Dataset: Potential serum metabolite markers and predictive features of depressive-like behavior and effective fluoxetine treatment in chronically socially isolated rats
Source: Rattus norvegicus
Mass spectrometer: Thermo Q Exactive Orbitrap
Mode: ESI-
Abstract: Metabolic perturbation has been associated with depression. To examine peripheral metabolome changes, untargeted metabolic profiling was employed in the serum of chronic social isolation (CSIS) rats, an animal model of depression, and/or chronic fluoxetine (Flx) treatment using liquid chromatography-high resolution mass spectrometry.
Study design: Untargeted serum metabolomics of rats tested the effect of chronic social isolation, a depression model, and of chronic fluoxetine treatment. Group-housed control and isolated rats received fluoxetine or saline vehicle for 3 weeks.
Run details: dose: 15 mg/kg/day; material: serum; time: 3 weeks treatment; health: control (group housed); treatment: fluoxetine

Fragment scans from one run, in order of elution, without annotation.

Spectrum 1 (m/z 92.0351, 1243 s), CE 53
• 92.0353:100
• 78.7968:6
• 63.9942:5
• 64.5667:5
• 60.4984:5

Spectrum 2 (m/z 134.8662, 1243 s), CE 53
• 134.8667:100
• 89.0251:15
• 67.3775:10
• 68.2317:10
• 129.2218:8
• 125.8308:8

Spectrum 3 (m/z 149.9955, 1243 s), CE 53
• 97.5241:100
• 61.6344:97

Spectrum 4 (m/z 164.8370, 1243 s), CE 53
• 164.8367:100
• 65.0237:43
• 119.7374:41
• 71.4499:38
• 90.6141:37
• 61.4834:36
• 51.7181:35
• 93.3164:34
• 55.4706:31
• 51.7915:30

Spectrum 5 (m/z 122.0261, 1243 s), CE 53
• 122.0261:100
• 94.0308:92
• 61.9882:80
• 108.0755:44
• 58.0185:44

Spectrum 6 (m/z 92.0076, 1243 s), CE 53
• 57.1354:100
• 59.6750:100
• 61.0223:96
• 61.0521:96
• 61.1422:90

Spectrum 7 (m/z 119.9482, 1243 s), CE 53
• 61.9882:100
• 62.7816:18
• 75.4838:16

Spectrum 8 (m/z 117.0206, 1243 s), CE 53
• 73.0295:100
• 99.9269:99
• 71.0504:78
• 113.0832:52

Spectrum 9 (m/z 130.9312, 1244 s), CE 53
• 79.4638:100
• 96.7295:99
• 71.4388:98
• 91.5772:96
• 61.4450:92

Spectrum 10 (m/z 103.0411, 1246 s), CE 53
• 59.0137:100
• 103.0415:72
• 73.0298:66
• 57.0343:52

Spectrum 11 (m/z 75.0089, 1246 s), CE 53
• 75.0090:100

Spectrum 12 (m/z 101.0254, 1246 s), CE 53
• 73.0297:100
• 73.0055:85
• 83.9987:81
• 85.0951:77

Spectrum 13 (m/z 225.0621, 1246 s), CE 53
• 58.4217:100
• 101.6737:99
• 67.4674:99
• 104.8392:97
• 59.7578:88
• 58.6500:85
• 56.7465:81
• 55.2078:77

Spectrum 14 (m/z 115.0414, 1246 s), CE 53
• 91.9769:100
• 53.0825:94
• 63.0157:90
• 59.8903:89

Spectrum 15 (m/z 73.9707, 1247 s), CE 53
• 73.9709:100
• 64.4641:63
• 71.5659:59
• 59.4452:58
• 54.6836:57
• 58.2541:53

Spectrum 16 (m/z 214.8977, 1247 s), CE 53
• 91.9748:100
• 208.4010:98
• 96.6958:98
• 139.0661:93
• 92.2558:88
• 51.4359:73
• 51.7812:71

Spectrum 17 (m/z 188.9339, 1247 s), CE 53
• 98.5982:100
• 91.9802:80
• 163.3270:78
• 92.2534:76
• 104.8790:75
• 117.2347:72
• 91.9750:71
• 55.7835:58

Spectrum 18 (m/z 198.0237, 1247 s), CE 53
• 63.9622:100
• 198.0231:76
• 192.8713:65
• 70.0787:55

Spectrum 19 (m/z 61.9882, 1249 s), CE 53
• 61.9882:100

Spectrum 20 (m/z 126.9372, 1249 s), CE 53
• 82.9465:100
• 105.5265:38
• 105.5340:36
• 81.5150:35
• 119.9003:34
• 108.8908:31
• 87.6449:31
• 63.8621:31
• 55.1116:29

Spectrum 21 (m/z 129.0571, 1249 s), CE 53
• 84.9435:100
• 129.0568:40
• 126.1714:37
• 76.0319:32
• 98.1500:32
• 71.4358:30
• 88.7083:28

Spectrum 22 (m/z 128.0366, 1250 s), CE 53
• 128.0366:100
• 99.4410:53
• 98.5676:48
• 101.8151:45
• 77.5984:43
• 61.5877:41
• 68.0751:39
• 53.6932:38

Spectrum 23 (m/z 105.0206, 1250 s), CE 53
• 59.0135:100
• 68.4280:100
• 61.9865:94
• 57.4747:83

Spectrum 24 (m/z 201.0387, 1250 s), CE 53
• 89.0251:100
• 198.8920:32
• 130.0493:30
• 150.0403:29
• 149.8134:27
• 56.9061:25

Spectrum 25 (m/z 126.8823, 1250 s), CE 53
• 82.9465:100
• 77.4520:33
• 95.1724:28
• 114.9524:28
• 106.2523:27

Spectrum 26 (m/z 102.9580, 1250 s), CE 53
• 59.0137:100
• 73.0295:84
• 57.0344:60
• 66.9135:34

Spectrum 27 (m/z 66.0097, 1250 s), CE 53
• 66.0097:100
• 59.7817:8
• 51.3674:8

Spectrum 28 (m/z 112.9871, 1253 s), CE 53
• 68.9957:100
• 107.4816:9
• 72.7985:8
• 70.9067:7
• 50.5660:6

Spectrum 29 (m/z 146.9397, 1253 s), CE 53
• 61.9882:100
• 90.9722:8
• 134.8947:6
• 126.1076:5
• 87.0203:5
• 98.9459:5
• 89.0256:5
• 58.0666:4
• 73.9934:4

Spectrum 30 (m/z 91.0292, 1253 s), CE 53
• 91.0294:100
• 58.1908:37
• 59.7648:35
• 60.8255:35
• 60.7868:34
• 75.1719:34
• 77.4025:33
• 59.3834:33
• 55.8843:33
• 60.5754:32

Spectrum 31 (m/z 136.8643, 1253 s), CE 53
• 136.8640:100
• 93.0353:93
• 60.0900:22
• 57.8981:20

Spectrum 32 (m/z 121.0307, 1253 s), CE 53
• 121.0307:100
• 116.9790:17
• 78.1075:17
• 98.1225:16

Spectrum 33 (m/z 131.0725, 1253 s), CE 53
• 85.0666:100
• 131.0721:83
• 112.2990:57
• 88.7885:56

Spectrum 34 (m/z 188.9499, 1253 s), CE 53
• 134.5560:100
• 87.7875:97
• 117.8939:96
• 60.1975:91

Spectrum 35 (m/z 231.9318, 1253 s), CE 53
• 214.8066:100
• 145.5891:86
• 124.2065:83
• 66.1993:78
• 72.7598:76
• 152.9183:75
• 121.1123:72

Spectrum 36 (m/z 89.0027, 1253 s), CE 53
• 71.0138:100
• 87.0094:69

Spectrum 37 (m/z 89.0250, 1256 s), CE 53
• 89.0251:100
• 71.0139:3
• 87.0094:2

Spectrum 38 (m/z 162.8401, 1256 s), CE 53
• 162.8400:100
• 144.1991:14
• 64.7871:14
• 60.5502:12

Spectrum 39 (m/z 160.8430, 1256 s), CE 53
• 160.8433:100
• 73.0296:22
• 59.0137:16
• 77.0910:14
• 154.1348:12
• 90.0905:11
• 61.8857:11
• 63.0231:11
• 63.9971:10

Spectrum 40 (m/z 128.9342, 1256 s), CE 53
• 84.9436:100
• 60.0721:54
• 76.1059:43

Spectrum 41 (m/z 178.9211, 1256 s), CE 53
• 91.9742:100
• 87.7766:80
• 94.9720:70
• 78.1279:69
• 57.9757:68
• 59.5258:55

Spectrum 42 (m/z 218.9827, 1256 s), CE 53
• 190.9883:100
• 89.0251:79
• 178.7383:76
• 152.7252:74
• 82.2464:68
• 50.3049:67
• 72.8485:62
• 50.4551:54
• 77.4936:52

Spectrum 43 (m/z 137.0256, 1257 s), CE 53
• 93.0355:100
• 91.9724:16
• 92.9382:16
• 52.0095:12

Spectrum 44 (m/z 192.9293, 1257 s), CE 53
• 91.9747:100
• 70.0002:86
• 62.9313:82
• 86.2797:76
• 78.6708:76
• 65.3778:75
• 51.8895:70

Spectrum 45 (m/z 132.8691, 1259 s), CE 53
• 132.8694:100
• 91.9764:12
• 108.6354:11
• 88.3614:10
• 80.9159:10
• 50.3245:10

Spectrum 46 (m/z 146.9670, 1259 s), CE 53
• 61.9882:100
• 87.9261:7
• 89.0254:7
• 118.9677:6
• 102.9500:5
• 115.0977:4
• 65.0197:4

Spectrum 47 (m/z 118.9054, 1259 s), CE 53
• 72.5561:100
• 79.4205:94
• 57.8114:81

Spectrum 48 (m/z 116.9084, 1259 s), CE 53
• 99.9267:100
• 73.0296:69
• 71.0502:66
• 64.0498:49

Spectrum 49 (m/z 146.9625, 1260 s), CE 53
• 61.9882:100
• 89.0252:8
• 71.0929:4
• 59.8978:4

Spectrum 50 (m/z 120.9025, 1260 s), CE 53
• 95.2979:100
• 68.6731:93
• 91.5596:93
• 75.2522:91
• 75.2457:80
• 70.4374:80

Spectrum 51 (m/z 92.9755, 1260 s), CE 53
• 65.9439:100
• 68.0839:94
• 63.4926:89
• 74.0590:88
• 90.7319:87
• 65.1971:81
• 50.2038:80
• 62.3416:79
• 59.4666:75

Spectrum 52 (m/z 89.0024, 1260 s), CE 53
• 71.0139:100
• 87.0094:58
• 72.9933:24

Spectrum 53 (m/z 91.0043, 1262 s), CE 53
• 87.2065:100
• 59.5483:95
• 60.5263:94
• 52.0425:86
• 60.5337:77

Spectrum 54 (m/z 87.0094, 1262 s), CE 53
• 87.0096:100
• 68.9398:23
• 64.6702:21

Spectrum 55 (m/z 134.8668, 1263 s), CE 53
• 134.8667:100
• 91.9738:17
• 124.7569:9
• 111.5460:8
• 117.0422:8
• 101.5506:7
• 123.4528:7
• 63.5748:7
• 59.1562:7
• 61.1789:7

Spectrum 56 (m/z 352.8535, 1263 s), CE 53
• 91.9765:100
• 240.1218:98
• 166.9942:85
• 176.8359:84
• 113.1320:79

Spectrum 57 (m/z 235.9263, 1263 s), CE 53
• 91.9756:100
• 141.7829:77
• 131.3913:76
• 137.4376:75
• 99.6357:75
• 59.2230:74
• 69.4236:71
• 51.2230:63

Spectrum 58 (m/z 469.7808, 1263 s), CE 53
• 91.0045:100
• 110.0523:97
• 91.9760:97
• 273.8364:86
• 139.9685:86
• 172.1459:83

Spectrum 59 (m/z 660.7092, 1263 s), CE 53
• 59.6116:100
• 179.2587:96
• 83.6107:90

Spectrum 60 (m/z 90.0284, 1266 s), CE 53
• 90.0285:100
• 61.3188:7
• 54.1735:6
• 68.1041:6
• 50.9947:5
• 83.8694:5
• 54.3127:5
• 77.1801:5
